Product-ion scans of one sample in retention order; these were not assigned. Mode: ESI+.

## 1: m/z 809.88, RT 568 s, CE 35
716.90	66
774.89	47
791.90	771
792.83	999
793.74	24
809.78	153

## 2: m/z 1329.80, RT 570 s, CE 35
1100.61	87
1140.96	154
1141.74	247
1214.81	601
1233.21	87
1234.60	999
1235.40	459
1253.66	185
1270.59	103
1310.69	124

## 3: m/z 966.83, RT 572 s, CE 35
740.88	42
778.72	158
834.98	35
836.72	110
852.94	33
872.79	999
890.70	63
930.48	50
948.09	39
948.90	68

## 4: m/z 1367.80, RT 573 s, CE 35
1012.81	124
1084.67	61
1178.67	247
1195.95	82
1252.85	316
1254.17	57
1272.66	999
1273.55	446
1290.65	88
1291.76	154

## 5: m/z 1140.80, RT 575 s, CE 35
990.69	903
1008.75	219
1025.97	341
1026.72	215
1045.79	390
1046.82	999
1065.03	326
1086.73	250
1104.50	423
1122.99	223

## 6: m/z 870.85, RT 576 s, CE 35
738.94	170
740.90	225
756.76	117
758.71	258
774.81	26
776.76	694
834.76	999
852.08	172
852.78	908
870.58	26

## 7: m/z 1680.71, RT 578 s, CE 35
1350.85	693
1397.67	511
1420.79	401
1449.68	527
1491.60	521
1492.63	546
1494.69	323
1565.69	989
1585.62	816
1586.48	999

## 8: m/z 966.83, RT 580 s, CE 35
778.83	78
834.52	32
836.79	63
852.65	82
854.98	51
872.61	999
890.45	34
930.26	61
930.94	39
948.71	64

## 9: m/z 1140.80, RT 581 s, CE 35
990.76	999
1008.79	281
1026.27	113
1045.95	230
1046.56	565
1047.17	416
1064.58	106
1082.95	118
1086.65	139
1104.77	619

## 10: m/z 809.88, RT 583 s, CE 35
716.97	48
734.40	21
774.81	41
791.92	999
792.85	980
793.85	31
809.79	177

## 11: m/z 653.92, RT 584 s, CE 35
333.29	170
412.84	164
537.91	175
539.14	299
539.94	465
559.03	999
560.02	225
577.88	176
595.21	238
615.01	143

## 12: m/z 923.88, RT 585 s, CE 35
697.50	262
791.30	274
808.82	766
828.38	273
829.09	874
830.11	693
847.91	430
886.97	295
887.80	435
905.27	999

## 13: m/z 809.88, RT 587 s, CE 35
716.96	36
774.68	43
791.93	863
792.82	999
793.86	35
809.66	170

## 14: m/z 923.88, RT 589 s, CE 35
804.52	332
808.74	642
809.87	646
811.05	421
828.83	999
829.87	756
846.68	663
887.55	485
904.78	604
905.61	503

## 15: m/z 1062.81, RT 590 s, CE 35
802.03	28
802.83	34
820.81	33
874.24	80
874.95	306
930.72	111
948.49	97
968.24	236
968.95	999
986.67	98

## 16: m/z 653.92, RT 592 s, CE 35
513.25	156
539.65	999
557.04	176
558.91	255
559.89	460
561.08	173
576.25	264
578.01	177
594.73	268
635.96	170

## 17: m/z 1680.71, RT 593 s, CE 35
1320.12	572
1451.74	501
1490.50	367
1492.67	999
1563.44	315
1565.25	826
1566.22	464
1585.58	811
1586.92	743
1602.53	460

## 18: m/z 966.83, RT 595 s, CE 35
740.60	58
758.91	42
778.88	88
834.78	94
852.75	83
854.75	62
872.81	999
890.68	46
930.79	102
948.91	53

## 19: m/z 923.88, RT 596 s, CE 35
768.59	191
809.09	591
828.73	999
829.69	273
846.97	365
887.10	355
887.74	277
904.80	612
905.69	966
906.71	301

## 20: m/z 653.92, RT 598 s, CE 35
522.94	619
539.50	854
540.16	777
559.03	999
560.01	843
576.42	287
594.80	315
632.89	278
635.00	474
635.80	801

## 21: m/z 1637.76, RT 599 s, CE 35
1355.76	62
1391.23	65
1429.10	54
1448.72	238
1487.07	57
1522.71	121
1542.71	999
1543.42	332
1544.08	351
1560.59	75

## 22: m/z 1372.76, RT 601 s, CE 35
1036.65	133
1184.07	248
1184.84	486
1206.89	205
1257.71	152
1258.64	252
1277.63	972
1278.82	999
1296.16	139
1296.94	109

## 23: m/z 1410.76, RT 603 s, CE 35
1056.48	126
1068.19	81
1151.00	114
1162.17	77
1222.52	286
1296.48	271
1315.55	109
1316.83	999
1320.68	185
1334.20	198

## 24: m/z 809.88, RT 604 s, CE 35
716.95	50
774.76	48
791.85	831
792.83	999
809.77	142

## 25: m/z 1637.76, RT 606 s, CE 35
1210.92	137
1376.58	102
1432.66	208
1448.73	915
1449.70	189
1522.68	999
1542.71	758
1543.77	628
1561.08	175
1565.01	150

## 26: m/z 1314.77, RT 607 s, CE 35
1054.87	199
1126.01	178
1126.89	187
1147.45	102
1182.79	141
1200.75	153
1219.64	384
1220.69	999
1237.93	181
1238.73	210

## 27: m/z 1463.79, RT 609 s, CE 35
1181.57	149
1200.83	213
1202.63	206
1275.00	309
1312.35	195
1348.79	217
1366.59	152
1368.02	146
1368.85	999
1369.57	362

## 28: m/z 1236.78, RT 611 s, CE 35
990.74	247
1008.74	102
1010.43	144
1086.55	268
1104.12	112
1122.21	160
1122.87	282
1142.17	644
1142.86	999
1160.92	132

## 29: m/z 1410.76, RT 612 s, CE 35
915.01	160
1150.52	152
1222.72	450
1278.78	160
1295.76	192
1296.71	258
1314.35	230
1315.81	578
1316.72	999
1333.01	168

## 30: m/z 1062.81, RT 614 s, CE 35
802.83	52
855.08	31
874.91	356
930.93	29
948.74	102
968.13	283
968.88	999
986.15	58
986.84	96
1004.65	24

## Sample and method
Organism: Homo sapiens
Acquired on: Thermo LTQ XL
Method: gel loaded with 2ug_Protein
Fraction: gel slice P
Treatment: exercise on treadmill
Material: sweat
Sample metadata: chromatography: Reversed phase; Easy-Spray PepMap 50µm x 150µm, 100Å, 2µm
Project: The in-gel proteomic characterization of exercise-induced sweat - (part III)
